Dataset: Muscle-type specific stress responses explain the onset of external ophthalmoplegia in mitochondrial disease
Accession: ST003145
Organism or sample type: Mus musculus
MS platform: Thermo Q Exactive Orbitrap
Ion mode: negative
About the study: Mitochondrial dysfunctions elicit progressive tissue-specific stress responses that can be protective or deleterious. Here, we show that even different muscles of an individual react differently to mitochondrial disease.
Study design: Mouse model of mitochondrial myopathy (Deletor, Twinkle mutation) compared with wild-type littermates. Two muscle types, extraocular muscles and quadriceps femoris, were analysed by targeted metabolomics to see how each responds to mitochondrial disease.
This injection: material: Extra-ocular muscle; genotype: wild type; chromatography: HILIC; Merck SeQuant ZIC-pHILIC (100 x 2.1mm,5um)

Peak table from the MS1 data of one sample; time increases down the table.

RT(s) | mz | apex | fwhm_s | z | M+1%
671 | 272.054 | 5.2e5 | 14 | - | -
671 | 329.112 | 4.5e5 | 12 | - | -
672 | 130.051 | 2.2e6 | 13 | - | -
672 | 182.059 | 6.7e5 | 10 | - | -
672 | 299.056 | 4.2e5 | 9 | - | -
672 | 307.073 | 4.2e5 | 6 | - | -
672 | 175.038 | 3.5e5 | 8 | - | -
672 | 59.997 | 2.7e5 | 14 | - | -
672 | 103.015 | 2.7e5 | 12 | - | -
673 | 156.030 | 3.5e5 | 10 | - | -
673 | 307.115 | 2.9e5 | 8 | - | -
674 | 114.020 | 5.0e5 | 14 | - | -
674 | 90.972 | 3.2e5 | 15 | - | -
674 | 87.045 | 2.5e5 | 19 | - | -
675 | 132.030 | 3.8e6 | 5 | - | -
675 | 166.054 | 3.9e5 | 56 | - | -
675 | 341.109 | 3.2e5 | 13 | - | -
675 | 72.009 | 2.9e5 | 9 | - | -
677 | 60.988 | 1.7e6 | 12 | - | -
677 | 160.062 | 1.4e6 | 9 | - | -
677 | 300.049 | 8.6e5 | 12 | - | -
677 | 103.040 | 2.6e5 | 34 | - | -
678 | 117.020 | 9.5e5 | 12 | - | -
678 | 111.009 | 2.7e5 | 9 | - | -
679 | 147.030 | 4.1e6 | 35 | - | -
679 | 131.035 | 3.3e6 | 12 | - | -
680 | 191.020 | 6.4e6 | 50 | - | -
680 | 91.649 | 2.3e5 | 22 | - | -
681 | 209.030 | 3.1e6 | 37 | 1 | 10
681 | 87.009 | 9.8e5 | 33 | - | -
681 | 165.041 | 5.2e5 | 12 | - | -
682 | 161.046 | 1.7e6 | 14 | - | -
682 | 363.034 | 6.3e5 | 15 | - | -
682 | 296.031 | 5.0e5 | 7 | - | -
682 | 401.058 | 3.2e5 | 8 | - | -
682 | 243.027 | 2.1e5 | 8 | - | -
684 | 558.066 | 6.0e6 | 12 | 1 | 19
684 | 291.012 | 1.0e6 | 17 | - | -
684 | 115.004 | 4.1e5 | 21 | - | -
684 | 62.009 | 3.2e5 | 6 | - | -
685 | 78.959 | 2.3e6 | 6 | - | -
685 | 304.044 | 7.3e5 | 12 | - | -
685 | 214.012 | 5.5e5 | 7 | - | -
685 | 381.044 | 4.9e5 | 19 | - | -
686 | 244.939 | 1.5e6 | 9 | - | -
686 | 278.529 | 1.2e6 | 8 | - | -
687 | 104.036 | 2.7e6 | 12 | - | -
687 | 273.038 | 9.0e5 | 13 | - | -
687 | 82.979 | 4.9e5 | 10 | - | -
687 | 569.083 | 4.5e5 | 7 | - | -
687 | 115.077 | 3.6e5 | 91 | - | -
687 | 269.249 | 3.6e5 | 31 | - | -
687 | 224.024 | 2.6e5 | 7 | - | -
687 | 240.984 | 1.8e5 | 14 | - | -
687 | 154.012 | 1.8e5 | 7 | - | -
688 | 252.988 | 6.0e6 | 9 | - | -
688 | 78.959 | 2.3e6 | 8 | - | -
688 | 343.020 | 2.3e6 | 8 | - | -
688 | 487.100 | 2.0e6 | 13 | 1 | 19
688 | 334.971 | 5.8e5 | 8 | - | -
688 | 285.271 | 1.9e5 | 8 | - | -
688 | 170.947 | 1.7e5 | 7 | - | -
689 | 273.002 | 1.0e6 | 17 | - | -
689 | 158.952 | 4.5e5 | 15 | - | -
689 | 274.104 | 4.3e5 | 13 | - | -
689 | 156.013 | 3.7e5 | 44 | - | -
691 | 61.006 | 6.6e6 | 12 | - | -
691 | 117.020 | 6.6e6 | 5 | - | -
691 | 310.994 | 1.3e6 | 9 | - | -
691 | 401.026 | 8.3e5 | 9 | - | -
691 | 222.923 | 6.3e5 | 13 | - | -
691 | 207.015 | 4.4e5 | 29 | - | -
691 | 330.575 | 3.0e5 | 8 | - | -
692 | 606.075 | 4.5e6 | 12 | 1 | 23
692 | 302.534 | 1.7e6 | 14 | - | -
692 | 300.049 | 9.8e5 | 12 | - | -
692 | 405.011 | 8.8e5 | 9 | - | -
693 | 323.029 | 4.9e6 | 12 | - | -
693 | 210.029 | 1.6e6 | 9 | - | -
693 | 94.981 | 1.6e6 | 135 | - | -
693 | 173.010 | 4.5e5 | 16 | - | -
693 | 423.091 | 4.3e5 | 16 | - | -
694 | 74.025 | 4.9e6 | 10 | - | -
694 | 211.001 | 6.1e5 | 15 | - | -
694 | 495.042 | 2.5e5 | 7 | - | -
694 | 192.988 | 2.4e5 | 17 | - | -
695 | 60.988 | 1.9e6 | 14 | - | -
695 | 128.932 | 4.4e5 | 16 | - | -
695 | 103.015 | 3.1e5 | 19 | - | -
696 | 129.019 | 3.1e6 | 45 | - | -
696 | 135.030 | 7.5e5 | 13 | - | -
696 | 401.058 | 2.4e5 | 9 | - | -
698 | 174.088 | 4.0e6 | 10 | 1 | 8
698 | 96.970 | 2.5e6 | 12 | - | -
698 | 131.083 | 1.7e6 | 10 | - | -
698 | 258.038 | 1.6e6 | 10 | - | -
698 | 361.018 | 5.9e5 | 8 | - | -
698 | 250.973 | 4.9e5 | 8 | - | -
699 | 60.998 | 2.0e6 | 16 | - | -
700 | 73.030 | 2.9e6 | 12 | - | -
700 | 341.109 | 1.4e6 | 20 | - | -
700 | 239.017 | 2.8e5 | 9 | - | -
700 | 196.070 | 2.5e5 | 7 | - | -
701 | 168.991 | 3.6e6 | 12 | - | -
701 | 99.009 | 6.8e5 | 10 | - | -
701 | 239.115 | 6.2e5 | 13 | - | -
701 | 90.972 | 3.2e5 | 41 | - | -
701 | 243.027 | 3.2e5 | 9 | - | -
701 | 117.053 | 2.9e5 | 7 | - | -
701 | 338.989 | 2.7e5 | 7 | - | -
701 | 102.957 | 2.1e5 | 12 | - | -
703 | 253.050 | 3.6e5 | 10 | - | -
705 | 61.006 | 4.7e6 | 8 | - | -
705 | 426.022 | 1.5e6 | 17 | - | -
705 | 179.056 | 6.4e5 | 20 | - | -
705 | 134.047 | 4.0e5 | 13 | - | -
705 | 243.048 | 3.0e5 | 17 | - | -
706 | 60.988 | 2.2e6 | 8 | - | -
706 | 221.067 | 4.7e5 | 23 | - | -
706 | 166.029 | 4.4e5 | 15 | - | -
707 | 78.959 | 6.5e5 | 10 | - | -
707 | 297.244 | 2.7e5 | 7 | - | -
708 | 429.022 | 7.0e5 | 10 | - | -
708 | 689.160 | 3.9e5 | 8 | - | -
708 | 138.980 | 2.0e5 | 10 | - | -
709 | 695.090 | 3.4e6 | 8 | 1 | 30
709 | 267.073 | 9.8e5 | 12 | - | -
709 | 91.040 | 8.8e5 | 123 | - | -
709 | 74.994 | 2.5e5 | 16 | - | -
710 | 717.072 | 1.1e6 | 8 | - | -
710 | 577.060 | 6.4e5 | 7 | - | -
710 | 231.028 | 5.0e5 | 12 | - | -
712 | 100.986 | 4.9e6 | 10 | - | -
713 | 103.004 | 3.1e6 | 5 | - | -
713 | 145.014 | 1.5e6 | 10 | - | -
713 | 177.041 | 7.4e5 | 13 | - | -
713 | 239.034 | 5.2e5 | 12 | - | -
713 | 118.051 | 2.6e5 | 9 | - | -
714 | 391.004 | 2.1e6 | 14 | 1 | 13
714 | 488.059 | 4.8e5 | 10 | - | -
714 | 510.040 | 4.1e5 | 6 | - | -
714 | 86.025 | 2.5e5 | 15 | - | -
715 | 148.965 | 2.7e5 | 7 | - | -
716 | 60.995 | 3.2e6 | 6 | - | -
716 | 78.959 | 9.1e5 | 9 | - | -
716 | 154.062 | 7.8e5 | 21 | - | -
716 | 129.019 | 6.4e5 | 16 | - | -
716 | 232.983 | 2.7e5 | 8 | - | -
717 | 103.004 | 6.8e6 | 8 | 1 | 5
717 | 129.056 | 6.9e5 | 103 | - | -
719 | 412.986 | 3.4e5 | 14 | - | -
719 | 269.249 | 2.7e5 | 21 | - | -
720 | 161.994 | 1.6e6 | 11 | - | -
720 | 322.045 | 1.1e6 | 9 | - | -
720 | 180.004 | 3.7e5 | 12 | - | -
721 | 223.994 | 5.3e5 | 15 | - | -
721 | 193.035 | 3.2e5 | 11 | - | -
721 | 448.004 | 2.4e5 | 5 | - | -
722 | 333.059 | 4.2e6 | 11 | 1 | 10
722 | 355.041 | 1.4e6 | 9 | - | -
722 | 201.986 | 9.8e5 | 13 | - | -
722 | 267.958 | 8.1e5 | 12 | - | -
722 | 190.973 | 3.9e5 | 16 | - | -
722 | 156.943 | 3.8e5 | 16 | - | -
722 | 307.951 | 3.1e5 | 5 | - | -
722 | 103.015 | 2.5e5 | 29 | - | -
722 | 87.045 | 2.5e5 | 8 | - | -
723 | 140.978 | 9.8e5 | 7 | - | -
723 | 377.023 | 3.1e5 | 8 | - | -
723 | 114.056 | 2.1e5 | 13 | - | -
726 | 61.006 | 5.4e6 | 7 | - | -
726 | 60.988 | 2.6e6 | 8 | - | -
726 | 60.998 | 2.3e6 | 5 | - | -
726 | 78.959 | 2.3e6 | 7 | - | -
726 | 259.022 | 1.4e6 | 22 | - | -
727 | 115.004 | 4.4e6 | 5 | - | -
728 | 60.981 | 6.5e6 | 17 | - | -
729 | 132.974 | 5.4e5 | 13 | - | -
729 | 91.649 | 1.6e5 | 7 | - | -
730 | 136.962 | 3.5e6 | 7 | - | -
730 | 78.959 | 3.4e6 | 5 | - | -
730 | 274.955 | 6.4e5 | 11 | - | -
730 | 72.993 | 5.7e5 | 9 | - | -
731 | 260.960 | 1.1e6 | 11 | - | -
731 | 296.937 | 6.5e5 | 11 | - | -
731 | 445.053 | 4.5e5 | 12 | - | -
733 | 216.928 | 4.2e6 | 12 | - | -
733 | 154.996 | 3.7e6 | 11 | - | -
733 | 238.910 | 3.1e6 | 15 | - | -
733 | 194.947 | 2.3e6 | 11 | - | -
733 | 194.989 | 1.5e6 | 12 | - | -
733 | 252.973 | 8.9e5 | 7 | - | -
733 | 98.967 | 3.8e5 | 35 | - | -
733 | 300.953 | 2.8e5 | 14 | - | -
734 | 260.892 | 4.3e6 | 15 | - | -
734 | 220.900 | 2.1e6 | 13 | - | -
734 | 366.857 | 1.8e6 | 17 | - | -
734 | 133.009 | 1.0e6 | 9 | - | -
734 | 380.851 | 7.9e5 | 10 | - | -
734 | 314.905 | 7.0e5 | 11 | - | -
734 | 85.030 | 3.1e5 | 26 | - | -
734 | 342.854 | 3.0e5 | 6 | - | -
734 | 535.037 | 2.7e5 | 7 | - | -
735 | 71.014 | 2.2e6 | 13 | - | -
735 | 176.936 | 1.1e6 | 9 | - | -
735 | 388.839 | 9.7e5 | 14 | - | -
735 | 198.918 | 8.8e5 | 15 | - | -
735 | 78.958 | 2.7e5 | 13 | - | -
735 | 145.979 | 2.6e5 | 12 | - | -
736 | 300.885 | 2.4e6 | 15 | - | -
736 | 202.934 | 1.9e6 | 21 | - | -
736 | 358.869 | 9.9e5 | 11 | - | -
736 | 402.834 | 9.3e5 | 12 | - | -
736 | 336.887 | 7.3e5 | 11 | - | -
736 | 503.161 | 6.8e5 | 22 | - | -
736 | 508.797 | 6.2e5 | 17 | - | -
736 | 424.815 | 6.1e5 | 15 | - | -
736 | 225.919 | 3.2e5 | 8 | - | -
737 | 180.952 | 2.9e6 | 20 | - | -
737 | 136.986 | 9.4e5 | 13 | - | -
737 | 324.865 | 4.4e5 | 17 | - | -
738 | 425.081 | 1.4e6 | 9 | - | -
738 | 344.875 | 9.4e5 | 13 | - | -
738 | 226.920 | 4.5e5 | 14 | - | -
738 | 518.805 | 2.7e5 | 7 | - | -
738 | 160.962 | 2.4e5 | 9 | - | -
740 | 100.002 | 1.3e6 | 14 | - | -
740 | 304.901 | 7.8e5 | 22 | - | -
740 | 494.802 | 6.6e5 | 14 | - | -
740 | 348.869 | 5.7e5 | 7 | - | -
740 | 447.063 | 3.6e5 | 14 | - | -
740 | 322.867 | 3.5e5 | 14 | - | -
740 | 160.948 | 2.4e5 | 14 | - | -
741 | 308.898 | 2.4e6 | 24 | - | -
741 | 472.821 | 1.7e6 | 15 | - | -
741 | 361.880 | 3.5e5 | 12 | - | -
741 | 359.859 | 3.4e5 | 10 | - | -
741 | 59.997 | 3.3e5 | 88 | - | -
741 | 469.044 | 3.1e5 | 7 | - | -
742 | 330.880 | 5.7e6 | 22 | - | -
742 | 406.849 | 1.2e6 | 15 | - | -
742 | 383.863 | 7.2e5 | 12 | - | -
742 | 372.872 | 6.2e5 | 14 | - | -
742 | 282.020 | 5.7e5 | 8 | - | -
742 | 405.844 | 4.8e5 | 17 | - | -
742 | 390.860 | 4.8e5 | 15 | - | -
743 | 370.873 | 4.8e6 | 21 | - | -
743 | 352.862 | 1.3e6 | 13 | - | -
743 | 458.826 | 1.2e6 | 24 | - | -
743 | 520.826 | 1.1e6 | 28 | - | -
743 | 392.881 | 9.6e5 | 23 | - | -
743 | 319.876 | 8.1e5 | 9 | - | -
743 | 394.853 | 7.9e5 | 13 | - | -
743 | 198.937 | 7.9e5 | 21 | - | -
743 | 341.871 | 7.2e5 | 14 | - | -
743 | 220.918 | 5.5e5 | 30 | - | -
743 | 447.835 | 5.4e5 | 9 | - | -
743 | 115.040 | 3.4e5 | 10 | - | -
744 | 312.892 | 1.6e6 | 7 | - | -
744 | 414.863 | 1.5e6 | 14 | - | -
744 | 354.883 | 1.0e6 | 14 | - | -
744 | 648.775 | 5.8e5 | 33 | - | -
744 | 286.890 | 4.7e5 | 22 | - | -
744 | 372.859 | 4.0e5 | 5 | - | -
744 | 82.975 | 3.2e5 | 12 | - | -
745 | 135.030 | 5.2e5 | 14 | - | -
745 | 556.804 | 4.2e5 | 16 | - | -
745 | 228.997 | 3.3e5 | 8 | - | -
745 | 124.972 | 3.2e5 | 17 | - | -
745 | 604.783 | 3.0e5 | 9 | - | -
745 | 103.015 | 2.3e5 | 10 | - | -
747 | 436.845 | 5.0e6 | 28 | - | -
747 | 323.883 | 1.5e6 | 37 | - | -
747 | 370.852 | 4.3e5 | 5 | - | -
747 | 180.926 | 3.7e5 | 14 | - | -
748 | 564.792 | 1.0e6 | 35 | - | -
748 | 61.988 | 9.8e5 | 14 | - | -
748 | 670.756 | 8.2e5 | 33 | - | -
748 | 128.035 | 2.5e5 | 9 | - | -
749 | 61.005 | 2.4e6 | 7 | - | -
749 | 60.997 | 2.2e6 | 5 | - | -
749 | 542.808 | 1.1e6 | 17 | - | -
749 | 476.837 | 7.2e5 | 13 | - | -
749 | 466.896 | 6.6e5 | 14 | - | -
749 | 413.915 | 5.6e5 | 13 | - | -
749 | 334.885 | 3.8e5 | 7 | - | -
749 | 460.847 | 3.7e5 | 7 | - | -
749 | 371.924 | 3.2e5 | 12 | - | -
749 | 357.908 | 2.7e5 | 7 | - | -
749 | 246.897 | 2.5e5 | 13 | - | -
750 | 299.015 | 7.5e5 | 15 | - | -
750 | 343.892 | 7.2e5 | 39 | - | -
750 | 384.033 | 3.8e5 | 8 | - | -
750 | 498.845 | 3.6e5 | 22 | - | -
750 | 116.072 | 3.2e5 | 5 | - | -
750 | 86.025 | 3.1e5 | 13 | - | -
750 | 125.024 | 2.6e5 | 9 | - | -
750 | 100.041 | 2.0e5 | 9 | - | -
751 | 180.522 | 9.2e5 | 9 | - | -
752 | 263.038 | 3.3e6 | 12 | - | -
752 | 241.031 | 2.6e6 | 12 | - | -
752 | 359.120 | 2.0e6 | 10 | - | -
752 | 219.049 | 9.4e5 | 10 | - | -
752 | 402.924 | 5.7e5 | 10 | - | -
752 | 342.944 | 5.0e5 | 13 | - | -
752 | 320.997 | 5.0e5 | 15 | - | -
752 | 455.906 | 4.8e5 | 10 | - | -
752 | 527.949 | 4.3e5 | 9 | - | -
752 | 59.985 | 2.6e5 | 7 | - | -
754 | 201.038 | 3.5e6 | 13 | 1 | 9
754 | 161.046 | 9.2e5 | 14 | - | -
754 | 390.985 | 5.4e5 | 13 | - | -
754 | 360.933 | 3.5e5 | 10 | - | -
754 | 208.954 | 3.0e5 | 14 | - | -
755 | 285.020 | 2.2e6 | 12 | - | -
755 | 245.028 | 1.9e6 | 13 | - | -
755 | 426.927 | 1.3e6 | 10 | - | -
755 | 496.949 | 1.1e6 | 10 | - | -
755 | 395.927 | 1.0e6 | 13 | - | -
755 | 474.967 | 9.4e5 | 13 | - | -
755 | 479.909 | 9.3e5 | 8 | - | -
755 | 490.899 | 8.4e5 | 19 | - | -
755 | 362.051 | 8.4e5 | 12 | - | -
755 | 353.935 | 7.2e5 | 14 | - | -
755 | 580.932 | 6.1e5 | 14 | - | -
755 | 459.899 | 5.9e5 | 8 | - | -
755 | 223.046 | 4.7e5 | 13 | - | -
755 | 452.986 | 3.9e5 | 5 | - | -
755 | 426.961 | 3.9e5 | 8 | - | -
755 | 334.907 | 3.8e5 | 9 | - | -
756 | 437.918 | 1.6e6 | 10 | - | -
756 | 373.945 | 1.4e6 | 9 | - | -
756 | 415.936 | 1.1e6 | 10 | - | -
756 | 259.022 | 8.7e5 | 12 | - | -
756 | 448.908 | 5.7e5 | 17 | - | -
756 | 521.899 | 5.2e5 | 13 | - | -
756 | 468.917 | 5.1e5 | 14 | - | -
756 | 404.944 | 4.1e5 | 10 | - | -
756 | 319.876 | 3.5e5 | 9 | - | -
756 | 166.954 | 3.5e5 | 16 | - | -
756 | 391.933 | 3.4e5 | 8 | - | -
757 | 406.918 | 1.1e6 | 13 | - | -
757 | 121.030 | 8.2e5 | 6 | - | -
757 | 477.887 | 6.7e5 | 14 | - | -
757 | 446.936 | 5.0e5 | 10 | - | -
757 | 56.316 | 2.3e5 | 15 | - | -
758 | 303.084 | 2.9e6 | 9 | 1 | 12
758 | 151.038 | 2.1e6 | 10 | - | -
758 | 347.048 | 8.2e5 | 8 | - | -
758 | 285.073 | 5.8e5 | 8 | - | -
758 | 453.012 | 5.1e5 | 8 | - | -
758 | 59.985 | 3.4e5 | 10 | - | -
759 | 376.865 | 1.6e6 | 37 | - | -
759 | 384.936 | 1.3e6 | 14 | - | -
759 | 325.066 | 1.1e6 | 10 | - | -
759 | 396.861 | 9.5e5 | 28 | - | -
759 | 396.874 | 7.6e5 | 13 | - | -
759 | 457.927 | 6.6e5 | 19 | - | -
759 | 156.013 | 4.7e5 | 38 | - | -
759 | 482.829 | 3.8e5 | 9 | - | -
760 | 130.033 | 7.8e5 | 8 | - | -
760 | 449.843 | 7.0e5 | 22 | - | -
760 | 384.949 | 6.6e5 | 6 | - | -
760 | 82.975 | 5.6e5 | 10 | - | -
760 | 385.883 | 5.2e5 | 30 | - | -
760 | 438.865 | 5.1e5 | 35 | - | -
760 | 608.851 | 4.2e5 | 23 | - | -
760 | 124.972 | 3.4e5 | 7 | - | -
760 | 102.056 | 3.1e5 | 12 | - | -
760 | 228.840 | 2.8e5 | 41 | - | -
760 | 134.973 | 2.6e5 | 16 | - | -
762 | 577.803 | 3.5e5 | 8 | - | -
763 | 60.980 | 6.7e6 | 7 | - | -
763 | 81.991 | 4.5e5 | 38 | - | -
763 | 188.870 | 3.6e5 | 60 | - | -
763 | 313.918 | 3.2e5 | 9 | - | -
764 | 429.847 | 9.9e5 | 13 | - | -
764 | 407.865 | 9.3e5 | 10 | - | -
764 | 129.017 | 6.5e5 | 49 | - | -
764 | 314.912 | 4.9e5 | 16 | - | -
764 | 427.875 | 3.5e5 | 23 | - | -
765 | 145.984 | 2.7e6 | 82 | - | -
765 | 390.879 | 3.6e5 | 9 | - | -
766 | 61.006 | 6.6e6 | 7 | - | -
766 | 135.066 | 1.3e6 | 125 | - | -
766 | 454.996 | 7.8e5 | 7 | - | -
766 | 402.015 | 6.8e5 | 13 | - | -
766 | 611.147 | 6.0e5 | 13 | - | -
766 | 228.920 | 5.6e5 | 20 | - | -
766 | 202.953 | 4.4e5 | 62 | - | -
766 | 641.778 | 3.6e5 | 10 | - | -
766 | 227.202 | 3.2e5 | 17 | - | -
767 | 305.069 | 2.9e6 | 13 | 2 | 26
767 | 167.961 | 9.1e5 | 53 | - | -
767 | 413.006 | 8.7e5 | 5 | - | -
767 | 633.129 | 7.9e5 | 7 | - | -
767 | 143.992 | 6.7e5 | 43 | - | -
767 | 485.997 | 5.9e5 | 10 | - | -
767 | 471.838 | 5.3e5 | 29 | - | -
767 | 538.979 | 4.4e5 | 10 | - | -
